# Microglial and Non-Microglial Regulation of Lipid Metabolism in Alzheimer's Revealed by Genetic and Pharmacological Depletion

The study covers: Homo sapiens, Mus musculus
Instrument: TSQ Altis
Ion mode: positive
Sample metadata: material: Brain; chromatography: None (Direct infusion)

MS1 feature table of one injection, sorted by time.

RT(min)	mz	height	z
0.03	954.6	3.3e5	-
0.06	602.0	3.6e5	-
0.06	827.8	3.5e5	-
0.06	886.2	3.4e5	-
0.07	500.3	3.5e5	-
0.07	994.6	3.3e5	-
0.08	862.2	3.4e5	-
0.08	905.2	2.6e5	-
0.08	956.9	2.3e5	-
0.09	910.1	3.3e5	-
0.09	998.9	3.1e5	-
0.10	992.0	3.3e5	-
0.10	541.9	3.1e5	-
0.10	578.1	2.9e5	-
0.12	950.9	3.5e5	-
0.12	981.5	3.4e5	-
0.13	954.6	3.4e5	-
0.13	904.0	3.4e5	-
0.13	988.9	3.3e5	-
0.13	916.7	3.3e5	-
0.13	685.6	3.5e5	-
0.13	625.7	3.5e5	-
0.13	960.2	3.3e5	-
0.13	608.5	3.2e5	-
0.13	889.6	3.1e5	-
0.13	995.3	2.9e5	-
0.13	621.7	2.2e5	-
0.14	728.4	3.7e5	-
0.14	885.7	3.2e5	-
0.14	977.2	3.1e5	-
0.15	704.1	3.3e5	-
0.16	579.8	3.5e5	-
0.16	543.3	3.1e5	-
0.16	856.1	2.9e5	-
0.16	534.3	2.9e5	-
0.16	960.8	2.7e5	-
0.17	857.0	3.6e5	-
0.17	869.8	3.1e5	-
0.17	974.7	3.1e5	-
0.17	867.1	3.0e5	-
0.17	869.0	2.5e5	-
0.18	653.8	3.7e5	-
0.18	604.3	3.7e5	-
0.18	570.8	3.6e5	-
0.18	936.1	3.6e5	-
0.18	982.7	3.4e5	-
0.18	962.1	3.2e5	-
0.18	600.7	3.2e5	-
0.18	970.6	3.1e5	-
0.18	649.4	2.8e5	-
0.18	980.6	2.7e5	-
0.19	602.4	3.6e5	-
0.19	690.9	3.5e5	-
0.19	986.9	3.3e5	-
0.19	542.4	3.3e5	-
0.19	891.8	3.2e5	-
0.19	997.0	2.6e5	-
0.20	543.5	3.5e5	-
0.20	567.7	3.4e5	-
0.20	967.6	3.0e5	-
0.21	954.7	3.4e5	-
0.21	643.7	3.4e5	-
0.21	932.2	3.4e5	-
0.21	883.8	3.3e5	-
0.21	915.8	3.3e5	-
0.21	970.1	3.2e5	-
0.22	923.5	3.5e5	-
0.22	611.3	3.3e5	-
0.22	616.5	3.2e5	-
0.22	854.8	3.2e5	-
0.22	939.0	3.2e5	-
0.22	999.4	3.0e5	-
0.22	883.0	3.0e5	-
0.22	965.2	2.6e5	-
0.23	885.4	3.6e5	-
0.23	994.2	3.2e5	-
0.23	964.9	2.9e5	-
0.23	627.7	2.7e5	-
0.23	527.1	3.7e5	-
0.23	587.9	3.7e5	-
0.23	878.8	3.7e5	1
0.23	966.5	3.6e5	-
0.23	610.1	3.3e5	-
0.23	937.3	3.1e5	-
0.23	954.1	2.9e5	-
0.23	905.1	2.8e5	-
0.24	649.9	3.5e5	-
0.24	973.0	3.5e5	-
0.24	688.9	3.5e5	-
0.24	535.9	3.4e5	-
0.24	655.9	3.4e5	-
0.24	986.4	3.3e5	-
0.25	856.0	3.1e5	-
0.26	964.2	3.7e5	-
0.26	602.1	3.5e5	-
0.26	608.3	3.3e5	-
0.26	644.7	3.3e5	-
0.26	979.2	3.2e5	-
0.26	998.4	3.0e5	-
0.26	903.3	2.9e5	-
0.27	559.0	3.7e5	-
0.27	728.7	3.6e5	-
0.27	919.2	3.4e5	-
0.27	909.3	3.2e5	-
0.27	675.0	2.9e5	-
0.27	668.7	2.8e5	-
0.28	867.6	3.7e5	-
0.28	642.6	3.7e5	-
0.28	666.6	3.7e5	-
0.28	612.2	3.4e5	-
0.28	592.4	3.4e5	-
0.28	893.0	3.0e5	-
0.28	610.4	3.0e5	-
0.28	927.9	2.9e5	-
0.28	952.8	3.7e5	-
0.29	903.7	3.6e5	-
0.29	655.4	3.4e5	-
0.29	988.1	3.3e5	-
0.29	707.2	3.2e5	-
0.29	966.2	3.1e5	-
0.30	632.2	3.7e5	-
0.30	684.8	3.7e5	-
0.30	908.8	3.7e5	-
0.30	619.0	3.1e5	-
0.30	906.9	3.0e5	-
0.30	507.8	2.8e5	-
0.31	506.7	3.7e5	-
0.31	980.8	3.5e5	-
0.31	982.2	3.2e5	-
0.31	601.9	2.9e5	-
0.32	882.7	3.7e5	-
0.32	909.6	3.7e5	-
0.32	857.9	3.6e5	-
0.32	924.4	3.4e5	-
0.32	588.3	3.2e5	-
0.33	555.3	3.7e5	-
0.33	586.4	3.7e5	-
0.33	996.2	3.4e5	-
0.33	935.1	3.4e5	-
0.33	926.0	3.3e5	-
0.33	665.5	3.3e5	-
0.33	627.6	2.9e5	-
0.33	911.9	2.8e5	-
0.33	968.0	2.1e5	-
0.34	870.7	3.6e5	-
0.34	518.6	3.5e5	-
0.34	998.1	3.1e5	-
0.34	521.7	3.0e5	-
0.34	990.1	2.9e5	-
0.35	997.7	3.7e5	-
0.35	666.6	3.5e5	-
0.35	894.6	3.5e5	-
0.35	644.4	3.5e5	-
0.35	914.2	3.4e5	-
0.35	953.1	3.3e5	-
0.35	852.9	3.2e5	-
0.35	598.3	3.0e5	-
0.35	611.0	3.0e5	-
0.36	647.7	3.7e5	-
0.36	579.4	3.5e5	-
0.36	938.7	3.2e5	-
0.36	667.7	3.0e5	-
0.36	728.9	2.8e5	-
0.37	861.2	3.5e5	-
0.37	939.6	3.4e5	-
0.37	970.6	3.4e5	-
0.37	923.8	3.3e5	-
0.37	578.6	3.3e5	-
0.37	665.0	3.1e5	-
0.37	655.9	2.9e5	-
0.38	965.5	3.7e5	-
0.38	648.5	3.5e5	-
0.38	689.4	3.5e5	-
0.38	898.7	3.3e5	-
0.38	933.3	3.2e5	-
0.38	982.7	3.2e5	-
0.38	522.6	3.1e5	-
0.38	623.9	2.9e5	-
0.38	544.2	3.6e5	-
0.38	598.6	3.6e5	-
0.38	918.3	3.6e5	-
0.38	855.9	3.5e5	-
0.38	620.8	3.4e5	-
0.38	891.9	3.3e5	-
0.38	645.7	3.2e5	-
0.38	935.6	3.1e5	-
0.38	585.4	3.0e5	-
0.39	892.6	3.6e5	-
0.39	989.2	3.5e5	-
0.39	743.3	3.5e5	-
0.39	919.8	3.5e5	-
0.39	873.8	3.4e5	-
0.39	887.1	3.2e5	-
0.39	957.9	3.2e5	-
0.39	907.0	3.1e5	-
0.39	993.4	2.9e5	-
0.40	528.4	3.7e5	-
0.40	954.5	3.7e5	-
0.40	554.9	3.7e5	-
0.40	549.6	3.6e5	-
0.40	616.3	3.6e5	-
0.40	888.0	3.2e5	-
0.40	558.5	3.0e5	-
0.41	960.1	2.8e5	-
0.42	538.9	3.7e5	-
0.42	923.4	3.6e5	-
0.42	933.9	3.3e5	-
0.42	584.5	3.1e5	-
0.43	981.5	3.5e5	-
0.43	555.4	3.5e5	-
0.43	957.4	3.1e5	-
0.43	915.9	3.0e5	-
0.43	926.6	3.7e5	-
0.43	859.1	3.6e5	-
0.43	952.6	3.5e5	-
0.43	536.4	3.4e5	-
0.43	998.7	3.4e5	-
0.43	666.2	3.4e5	-
0.43	893.3	3.3e5	-
0.43	698.9	3.2e5	-
0.43	939.4	3.0e5	-
0.44	619.6	3.6e5	-
0.44	982.4	3.5e5	-
0.44	890.7	3.5e5	-
0.44	885.9	2.7e5	-
0.45	685.8	3.5e5	-
0.45	944.2	3.4e5	-
0.45	899.3	3.4e5	-
0.45	690.0	3.3e5	-
0.45	989.4	2.8e5	-
0.46	896.1	3.7e5	-
0.46	639.7	3.7e5	-
0.46	591.5	3.5e5	-
0.46	623.3	3.4e5	-
0.46	862.2	3.4e5	-
0.46	961.8	3.3e5	-
0.46	581.3	3.1e5	-
0.46	549.7	3.1e5	-
0.46	824.0	3.0e5	-
0.46	559.7	2.6e5	-
0.46	975.2	2.5e5	-
0.47	714.0	3.5e5	-
0.47	903.9	3.5e5	-
0.47	635.4	3.5e5	-
0.47	829.0	3.4e5	-
0.47	891.7	3.3e5	-
0.48	542.7	3.7e5	-
0.48	966.8	3.5e5	-
0.48	987.8	2.9e5	-
0.49	893.6	3.7e5	-
0.49	586.9	3.5e5	-
0.49	655.8	3.5e5	-
0.49	981.5	3.5e5	-
0.49	716.1	3.3e5	-
0.49	975.9	3.2e5	-
0.49	964.9	3.0e5	-
0.49	560.5	3.6e5	-
0.49	956.7	3.4e5	-
0.49	952.3	3.4e5	1
0.49	992.9	3.3e5	-
0.49	662.1	3.3e5	-
0.49	876.2	3.3e5	-
0.49	953.9	3.2e5	-
0.50	985.9	3.7e5	-
0.50	715.0	3.6e5	-
0.50	919.3	3.5e5	-
0.50	924.5	3.3e5	-
0.50	985.0	3.2e5	-
0.50	935.3	3.2e5	-
0.50	587.6	2.4e5	-
0.51	886.2	3.5e5	-
0.51	918.6	3.4e5	-
0.51	860.0	3.3e5	-
0.51	989.7	3.3e5	-
0.51	905.7	3.3e5	-
0.51	942.3	3.3e5	-
0.51	612.4	3.1e5	-
0.52	688.7	3.6e5	-
0.52	967.3	3.6e5	-
0.52	648.2	3.5e5	-
0.52	877.0	3.4e5	-
0.52	514.0	3.3e5	-
0.52	690.6	3.3e5	-
0.52	533.7	3.2e5	-
0.52	585.8	3.0e5	-
0.52	970.3	2.8e5	-
0.52	934.4	2.7e5	-
0.53	518.3	3.3e5	-
0.53	988.4	3.1e5	-
0.53	611.8	2.8e5	-
0.54	887.5	3.7e5	-
0.54	885.3	3.6e5	-
0.54	912.8	2.8e5	-
0.54	961.1	2.3e5	-
0.54	610.9	3.7e5	-
0.54	906.6	3.7e5	-
0.54	952.6	3.4e5	-
0.54	564.1	3.3e5	-
0.54	668.0	3.3e5	-
0.54	638.6	3.3e5	-
0.54	560.0	2.2e5	-
0.55	664.1	3.5e5	-
0.55	689.5	3.4e5	-
0.55	568.5	3.4e5	-
0.55	961.8	3.2e5	-
0.55	928.9	3.2e5	-
0.55	509.9	3.0e5	-
0.55	984.3	2.9e5	-
0.55	989.3	2.8e5	-
0.56	910.0	3.5e5	-
0.56	942.7	3.3e5	-
0.56	926.1	3.1e5	-
0.57	661.7	3.5e5	-
0.57	514.3	3.4e5	-
0.57	646.4	3.4e5	-
0.57	588.5	3.3e5	-
0.57	686.1	3.3e5	-
0.57	991.6	3.2e5	-
0.57	619.8	3.2e5	-
0.57	656.2	3.2e5	-
0.57	539.7	2.9e5	-
0.57	536.1	2.9e5	-
0.57	981.1	2.7e5	-
0.58	905.2	3.7e5	-
0.58	936.5	3.5e5	-
0.58	937.4	3.4e5	-
0.58	907.5	3.4e5	-
0.58	552.0	3.0e5	-
0.59	584.1	3.7e5	-
0.59	660.4	3.6e5	-
0.59	895.7	3.5e5	-
0.59	964.5	3.2e5	-
0.59	967.7	3.5e5	-
0.59	688.5	3.5e5	-
0.59	934.6	3.4e5	1
0.59	697.7	3.4e5	-
0.59	972.0	3.2e5	-
0.59	966.8	3.0e5	-
0.59	982.8	2.8e5	-
0.60	941.1	3.1e5	-
0.60	954.6	3.0e5	-
0.60	535.7	3.0e5	-
0.61	672.2	3.7e5	-
0.61	710.0	3.7e5	-
0.61	510.0	3.6e5	-
0.61	921.7	3.5e5	-
0.61	957.9	3.4e5	-
0.61	969.9	3.3e5	-
0.61	999.4	3.1e5	-
0.61	988.7	3.0e5	-
0.62	515.9	3.6e5	-
0.62	515.2	3.5e5	-
0.62	897.3	3.4e5	-
0.62	997.3	3.1e5	-
0.62	983.9	3.0e5	-
0.62	698.9	2.8e5	-
0.63	601.7	3.7e5	-
0.63	934.2	3.5e5	-
0.63	960.3	3.4e5	-
0.63	578.6	3.2e5	-
0.63	995.6	2.7e5	-
0.64	673.4	3.6e5	-
0.64	948.8	3.6e5	-
0.64	983.6	3.3e5	-
0.64	542.1	3.2e5	-
0.64	660.7	3.0e5	-
0.64	900.2	3.0e5	-
0.64	560.0	3.7e5	-
0.64	725.7	3.6e5	-
0.64	875.9	3.4e5	-
0.64	883.9	3.3e5	-
0.64	972.6	3.1e5	-
0.64	927.4	3.0e5	-
0.64	639.8	3.0e5	-
0.64	987.5	2.8e5	-
0.65	954.0	3.6e5	-
0.65	955.1	3.5e5	-
0.65	690.0	3.4e5	-
0.65	531.8	3.2e5	-
0.65	623.6	3.1e5	-
0.65	629.8	2.7e5	-
0.66	903.5	3.6e5	-
0.66	536.1	3.6e5	-
0.66	609.6	3.5e5	-
0.66	716.4	3.5e5	-
0.66	990.3	3.0e5	-
0.66	961.2	2.5e5	-
0.67	980.4	3.6e5	-
0.67	949.6	3.5e5	-
0.67	998.1	3.1e5	-
0.67	990.8	2.8e5	-
0.67	558.0	1.9e5	-
0.68	937.7	3.6e5	-
0.68	540.2	3.4e5	-
0.68	560.5	3.4e5	-
0.68	964.3	3.2e5	-
0.68	886.2	3.1e5	-
0.68	912.0	3.0e5	-
0.68	962.3	2.9e5	-
0.69	531.2	3.7e5	-
